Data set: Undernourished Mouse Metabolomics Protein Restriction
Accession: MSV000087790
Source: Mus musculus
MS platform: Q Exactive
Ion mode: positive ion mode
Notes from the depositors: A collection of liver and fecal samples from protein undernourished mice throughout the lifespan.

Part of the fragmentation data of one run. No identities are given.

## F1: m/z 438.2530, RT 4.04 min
72.0830  304
91.0571  63
112.1155  29
119.0527  189
147.0486  999
203.1234  31
204.1083  616
218.1246  23
221.1362  37
274.1999  51
275.1837  71
292.2106  297
421.2253  21
438.2521  451

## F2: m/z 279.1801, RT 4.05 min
57.0718  50
69.0721  135
81.0724  67
86.0991  999
92.0523  41
97.0676  79
108.0476  43
119.0895  38
120.0843  75
124.0908  70
149.0279  834
173.0572  93
201.0526  414
204.0505  83
207.1445  57
219.0634  506
225.1553  95
279.1777  80

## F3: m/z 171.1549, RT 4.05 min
55.0562  306
69.0721  43
71.9316  80
72.0466  999
83.0881  310
89.0736  906
89.9425  218
93.0721  41
98.1075  44
107.0889  82
107.9537  109
111.0474  90
111.0841  105
125.1000  81
130.9706  226
135.0852  41
148.9818  329
171.1543  903

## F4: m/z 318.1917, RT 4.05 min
69.0721  115
86.0990  999
118.0687  29
144.0849  25
146.0645  171
159.0962  23
188.0765  377
205.1035  356
318.1911  153

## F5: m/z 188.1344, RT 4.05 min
55.0562  262
57.0720  53
67.0564  97
79.0567  167
81.0724  83
83.0880  315
86.0626  72
93.0727  80
97.1041  363
107.0889  391
111.0835  68
124.1163  153
125.0999  405
135.0848  299
142.1270  149
152.1118  115
153.0954  197
170.1227  999

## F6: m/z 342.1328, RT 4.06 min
67.0564  118
107.0524  111
109.0318  270
111.0474  116
133.1052  146
161.1010  209
163.1171  109
171.0854  94
173.1013  89
181.1285  113
189.0966  234
191.1125  167
207.1079  276
209.1237  296
225.1190  999
227.1346  207
289.0822  121
307.0942  893

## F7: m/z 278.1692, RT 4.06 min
55.0562  139
57.0355  146
69.0721  211
79.0567  91
81.0724  127
97.0678  982
101.0628  115
109.0684  122
111.0474  72
115.0790  999
123.0846  110
125.0634  234
136.0660  113
143.0748  94
169.0911  87
207.1069  73
243.1286  117
278.1695  206

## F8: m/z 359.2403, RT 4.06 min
69.0721  107
70.0306  27
81.0725  30
86.0991  999
87.0580  71
96.0839  79
98.0269  49
113.1109  47
132.1060  59
138.0955  48
141.1067  161
153.9692  27
155.1229  224
183.1191  125
200.1457  746
228.1409  352
245.1927  33
325.1871  39

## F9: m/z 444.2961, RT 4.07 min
55.0562  90
70.0675  107
72.0831  999
84.0470  87
86.0992  548
89.0737  514
127.0908  74
141.1075  58
166.0555  174
169.1024  107
183.0824  289
186.1294  146
197.0984  76
200.1091  853
214.1254  415
231.1755  62
245.1931  265
313.1964  381

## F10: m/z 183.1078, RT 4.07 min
56.9442  195
67.0564  85
72.9394  173
90.9506  61
95.0522  43
95.0886  319
97.9721  180
109.1049  53
113.9673  898
119.0894  57
123.0843  999
131.9783  210
137.1002  176
141.9634  122
147.0847  38
159.9742  184
165.0962  70
183.1073  64

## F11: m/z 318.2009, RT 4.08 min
67.0573  27
69.0721  127
86.0991  999
91.0570  29
97.0682  32
146.0645  150
167.9389  29
188.0764  394
205.1036  391
296.0185  28

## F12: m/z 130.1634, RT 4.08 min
57.0718  81
69.0357  15
71.9316  48
74.0260  146
74.0986  105
78.0013  37
84.0834  56
85.0674  38
87.0069  109
88.1148  495
89.9427  41
107.9538  27
130.1632  999

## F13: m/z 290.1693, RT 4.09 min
81.0725  140
101.0629  279
109.0682  407
111.0474  238
121.1049  240
123.0843  191
123.1205  73
127.0793  297
139.1160  216
167.1121  150
169.0913  999
185.1228  190
209.1234  49
227.1349  371
237.1196  59
255.1308  54
273.1414  250
290.1683  155

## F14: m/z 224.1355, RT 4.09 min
53.0405  26
58.0672  148
60.0828  98
77.0409  28
79.0567  260
91.0571  196
93.0728  756
95.0521  52
103.0572  35
105.0478  45
113.9671  56
119.0529  91
121.0687  260
155.9796  42
159.9749  24
165.0598  374
200.9781  31
224.1350  999

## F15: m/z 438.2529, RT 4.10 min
72.0830  227
86.0993  34
91.0570  42
104.9884  28
119.0530  213
129.1423  39
147.0486  999
154.1882  31
165.9480  33
203.1251  47
204.1081  475
221.1345  41
267.1898  30
274.1997  50
275.1843  52
292.2113  238
436.4112  34
438.2518  464

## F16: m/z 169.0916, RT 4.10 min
53.0404  21
69.0357  258
79.0568  126
81.0724  533
83.0515  53
85.0673  99
95.0883  76
99.0836  118
107.0888  36
109.0682  999
111.0475  639
123.0843  603
127.0794  360
141.0587  28
141.0950  30
151.0803  109
169.0914  349

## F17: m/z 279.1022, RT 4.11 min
86.0991  174
103.0574  43
120.0845  999
149.0279  60
201.0524  27
219.0635  32
279.1017  108

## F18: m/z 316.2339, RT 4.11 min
69.0721  59
86.0991  999
132.1060  65
157.1384  459
185.1342  319
203.1455  59

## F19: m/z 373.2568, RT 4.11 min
83.0630  398
84.0471  400
84.0835  129
86.0991  999
101.0739  54
129.0699  126
132.1061  412
140.1186  43
152.1111  46
196.1512  240
197.1345  191
214.1616  117
224.1463  66
225.1307  69
242.1570  114
336.9175  39
355.2443  242
369.7713  45

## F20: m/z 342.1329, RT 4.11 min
67.0564  94
107.0523  127
109.0319  274
111.0840  107
133.1056  118
161.1010  235
163.1169  100
171.0860  78
173.1010  83
181.1277  89
189.0971  195
191.1120  146
207.1080  223
209.1235  262
225.1190  999
227.1350  230
289.0833  122
307.0941  823

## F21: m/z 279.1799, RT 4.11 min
86.0991  237
103.0574  38
120.0845  999
132.1060  22
149.0280  63
166.0912  20
201.0524  25
219.0637  39
279.1788  74

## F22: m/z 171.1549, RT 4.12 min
55.0563  209
69.0722  67
71.9316  47
72.0467  999
79.0568  69
83.0882  387
86.0991  62
89.0737  987
89.9426  160
93.0729  86
107.0895  50
107.9536  79
111.0840  184
125.1000  136
125.9649  66
130.9702  197
148.9814  240
171.1547  926

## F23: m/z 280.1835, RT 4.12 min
81.0721  30
86.0992  422
87.1024  222
93.0728  23
97.0682  22
103.0574  66
104.0607  28
120.0846  960
121.0881  999
149.0280  74
150.0312  61
163.0649  22
202.0560  35
209.1235  27
220.0675  53
227.1341  27
234.1743  40
280.1813  163

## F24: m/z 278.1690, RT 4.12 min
55.0561  109
57.0355  153
59.0511  64
69.0721  189
79.0565  84
81.0724  53
97.0678  999
101.0627  113
109.0680  133
111.0477  52
115.0790  935
120.0845  109
123.0843  126
125.0634  200
143.0745  101
165.0955  70
225.1204  55
243.1304  80

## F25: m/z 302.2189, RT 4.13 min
52.0273  22
69.0720  50
75.0576  133
86.0991  999
93.0729  32
95.9856  26
132.1061  129
143.1224  862
171.1182  266
189.1304  31
238.1864  44
256.1983  96

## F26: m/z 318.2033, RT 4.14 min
81.0723  70
86.0990  999
91.0574  55
132.0848  152
146.0642  299
148.0054  64
170.0647  63
188.0764  484
205.1040  560
227.1400  62
301.1666  73

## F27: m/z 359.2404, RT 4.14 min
69.0721  79
70.0311  33
84.0833  71
86.0990  999
87.0579  100
110.0271  43
113.1111  67
123.1207  34
132.1061  85
138.0958  95
141.1068  156
155.1225  236
166.0913  35
183.1187  187
200.1455  780
228.1413  255
283.1737  37
325.1865  69

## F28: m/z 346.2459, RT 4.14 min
56.0514  86
56.9810  47
58.0672  57
69.0721  48
74.0622  381
83.1036  56
84.0468  89
86.0991  968
93.0730  47
101.0740  287
126.0947  52
132.1064  76
142.1270  171
143.1223  73
186.1484  52
187.1499  999
215.1460  706
233.1563  87

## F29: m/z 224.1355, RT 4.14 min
58.0672  140
60.0829  103
77.0408  26
79.0567  232
91.0571  232
93.0728  695
95.0520  63
103.0575  21
105.0480  19
113.9671  51
119.0532  88
121.0685  226
141.9630  43
155.9795  32
159.9740  17
165.0598  464
200.9787  27
224.1350  999

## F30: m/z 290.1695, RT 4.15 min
60.0464  140
81.0724  204
101.0627  330
109.0684  426
111.0476  308
121.1053  276
123.0847  225
127.0793  331
139.1154  106
167.1119  210
169.0912  999
185.1232  193
227.1346  445
237.1196  92
254.1456  133
255.1303  87
273.1411  362
290.1688  178

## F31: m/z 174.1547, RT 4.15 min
55.0562  462
57.0719  155
67.0564  151
69.0721  999
79.0568  161
81.0724  467
83.0517  205
86.0628  128
93.0728  406
95.0885  269
97.0679  281
97.1043  619
100.0788  83
111.1204  195
114.1315  69
121.1050  606
139.1161  806
156.1431  141

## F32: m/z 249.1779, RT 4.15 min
55.0562  179
67.0564  355
69.0720  142
71.0515  239
79.0568  201
81.0724  689
83.0519  258
93.0729  362
95.0884  356
97.0679  355
107.0889  272
135.1208  161
149.1375  264
159.1217  157
167.1482  402
177.1327  181
195.1441  999
213.1553  870

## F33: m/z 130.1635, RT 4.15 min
57.0719  82
71.9319  19
74.0260  143
74.0987  121
78.0012  38
84.0470  41
84.0834  54
85.0676  21
87.0067  82
88.1148  441
89.9427  50
107.9538  26
113.9673  36
130.1632  999

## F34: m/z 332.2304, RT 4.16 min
60.0465  191
81.0724  48
86.0991  936
87.0581  184
109.0679  32
111.0478  30
116.0749  33
121.1052  76
128.1112  83
132.1061  66
139.1160  34
150.0679  31
173.1340  999
201.1297  466
203.1346  36
225.0836  40
245.1937  36
259.1984  100

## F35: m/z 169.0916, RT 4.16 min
69.0356  73
79.0567  118
81.0724  536
85.0676  23
95.0885  37
99.0837  42
109.0683  999
111.0476  300
123.0843  344
127.0793  102
141.0957  22
151.0804  38
169.0913  115

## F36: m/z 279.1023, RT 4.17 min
57.0355  42
81.0724  38
86.0991  469
92.0523  34
97.0678  136
98.0712  48
108.0479  42
115.0790  137
116.0826  50
120.0846  372
121.0322  30
124.0907  34
149.0281  686
173.0571  41
201.0526  303
204.0500  73
219.0637  384
279.1018  999

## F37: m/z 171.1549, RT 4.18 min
55.0562  412
69.0719  122
71.9317  39
72.0466  999
83.0880  469
86.0990  72
89.0737  809
89.9427  198
93.0728  113
107.0887  74
107.9536  53
111.0474  106
111.0840  487
125.1000  237
130.9705  178
148.9816  238
153.0960  91
171.1545  974

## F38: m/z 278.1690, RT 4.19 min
55.0563  96
57.0355  179
69.0721  114
79.0567  73
81.0724  59
97.0679  856
101.0628  137
107.0524  66
108.0558  56
109.0682  75
111.0474  58
115.0790  999
123.0843  114
125.0639  187
143.0746  75
165.0966  50
169.0911  71
243.1315  110

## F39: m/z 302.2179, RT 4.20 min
86.0991  999
132.1060  121
143.1223  701
171.1181  280
256.1236  24

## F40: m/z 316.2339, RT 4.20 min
81.0724  35
86.0991  999
123.1206  29
132.1062  73
157.1385  513
185.1344  316
245.1933  36

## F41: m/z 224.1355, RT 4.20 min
53.0405  21
58.0672  139
60.0828  102
79.0566  230
91.0571  155
93.0728  713
95.0522  55
103.0574  28
105.0478  42
113.9673  39
119.0526  79
121.0685  204
141.9640  20
155.9791  31
159.9744  27
165.0597  357
200.9792  26
224.1350  999

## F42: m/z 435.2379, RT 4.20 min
55.0561  49
70.0674  274
72.0830  871
87.0580  313
99.0948  50
107.0525  508
116.0742  747
127.0906  243
134.0639  39
141.1068  299
169.1025  264
186.1295  999
193.1030  52
214.1253  724
292.1752  259
320.1696  215
329.1919  109
435.2367  130

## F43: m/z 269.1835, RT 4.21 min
67.0564  53
79.0565  59
81.0724  129
93.0728  106
95.0883  107
97.0677  75
105.0732  80
107.0524  75
107.0888  62
109.1046  64
133.1052  124
135.0844  119
173.1378  56
179.1128  93
193.1280  72
197.1232  146
233.1610  72
269.1826  999

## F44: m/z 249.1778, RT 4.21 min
55.0562  142
67.0564  291
71.0514  176
79.0567  224
81.0724  412
83.0515  193
93.0727  268
95.0887  284
97.0679  255
107.0889  219
123.0479  999
135.1211  141
149.1375  212
159.1215  147
167.1485  211
177.1330  165
195.1442  737
213.1551  473

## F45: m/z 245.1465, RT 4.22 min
55.0562  117
67.0563  86
69.0720  93
72.0830  999
79.0567  187
81.0724  127
86.0990  441
93.0727  155
95.0887  79
107.0887  90
119.0894  82
121.1050  441
135.1210  127
139.1161  199
146.1222  379
163.1168  148
227.1342  135
245.1460  691

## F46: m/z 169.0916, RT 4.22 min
69.0357  71
79.0566  112
81.0724  512
95.0885  65
99.0830  46
109.0683  999
109.1496  28
111.0475  346
123.0843  402
127.0793  107
141.0582  29
141.0943  31
141.1419  27
151.0799  56
169.0915  141

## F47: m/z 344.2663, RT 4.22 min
55.0561  47
64.9250  20
69.0722  40
72.0830  529
86.0991  999
146.0962  24
185.1706  440
199.1851  26
213.1666  333
225.1191  30
245.1930  38

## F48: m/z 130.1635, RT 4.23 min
57.0719  93
62.0429  14
70.0675  18
71.9314  36
72.9394  20
73.0047  16
74.0260  152
74.0987  99
77.9658  17
84.0466  27
84.0834  57
85.0673  22
86.0990  21
87.0067  81
88.1148  475
89.9426  29
107.9539  19
130.1632  999

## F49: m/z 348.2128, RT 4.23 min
79.0567  75
81.0724  263
88.0784  100
101.0628  121
109.0683  613
111.0476  178
123.0479  285
123.0845  270
127.0800  81
149.0643  882
161.0646  84
165.0595  76
169.0910  999
242.1314  100
295.1070  69
313.1162  306
331.1278  264
331.1837  82

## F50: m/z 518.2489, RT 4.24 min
72.0831  173
86.0990  114
107.0525  162
108.0842  610
120.0844  234
134.1004  99
135.8204  57
136.1160  126
138.0959  411
150.0962  177
162.0966  350
214.1286  292
275.1143  251
287.1148  999
381.1589  759
412.1995  100
518.2507  75

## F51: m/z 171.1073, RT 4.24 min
55.0563  408
67.0567  35
69.0720  116
72.0467  999
79.0567  42
83.0881  455
89.0737  881
89.9426  47
93.0728  263
107.0886  166
109.1045  39
111.0475  88
111.0839  549
125.0999  437
130.9701  61
148.9819  130
153.0957  102
171.1057  38

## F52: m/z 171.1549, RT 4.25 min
55.0563  463
69.0721  223
72.0467  999
83.0881  497
89.0737  881
89.9426  204
93.0727  238
95.0518  45
107.0889  198
107.9536  75
111.0477  60
111.0839  660
125.1002  474
125.9655  42
130.9706  156
148.9814  253
153.0958  143
171.1547  856

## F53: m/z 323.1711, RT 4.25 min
96.0839  81
124.0797  381
136.0801  500
164.0757  999
182.0870  866

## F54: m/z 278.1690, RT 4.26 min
55.0561  225
57.0354  92
69.0721  187
79.0566  92
81.0724  90
83.0881  110
97.0678  886
97.1042  133
101.0629  125
109.0683  65
115.0790  999
123.0842  114
125.0638  299
125.0999  119
143.0746  103
189.1178  337
215.1338  74
243.1292  127

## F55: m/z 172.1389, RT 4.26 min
55.0562  110
59.0512  58
67.0564  912
69.0722  49
71.0514  39
81.0724  117
83.0881  89
89.9427  101
91.0572  46
95.0886  101
107.9539  59
109.1046  999
111.0839  40
119.0896  67
130.9704  87
137.1002  45
148.9817  143
155.1115  136

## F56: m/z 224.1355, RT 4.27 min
58.0672  122
60.0828  85
79.0567  195
91.0571  159
93.0728  666
95.0521  38
103.0572  24
105.0480  29
113.9672  47
119.0531  69
121.0686  219
141.9633  26
155.9795  42
159.9742  25
165.0599  333
177.9625  23
200.9780  35
224.1351  999

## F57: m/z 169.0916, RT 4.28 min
69.0358  45
79.0568  118
80.9652  25
81.0724  599
85.0671  24
109.0683  999
109.1048  24
111.0476  180
114.9487  23
123.0844  329
127.0792  100
133.1053  25
151.0798  48
169.0912  103

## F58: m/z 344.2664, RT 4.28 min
55.0562  67
69.0720  30
72.0830  631
86.0991  999
185.1705  376
213.1662  311
231.1779  30
245.1938  43

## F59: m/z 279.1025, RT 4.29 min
55.0562  23
57.0354  20
57.0718  35
69.0723  26
81.0723  32
97.0679  60
97.1042  29
98.0710  21
115.0788  27
116.0824  22
123.1209  34
149.0280  508
173.0566  45
189.1175  29
201.0527  309
206.1243  24
219.0637  405
279.1019  999

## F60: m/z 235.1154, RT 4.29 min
58.0672  34
86.0991  999
118.0688  79
120.0845  23
145.0803  79
147.0963  260
161.1123  92
173.0767  139
189.1078  108
191.0874  540
202.0795  28
217.1039  493
235.1149  861
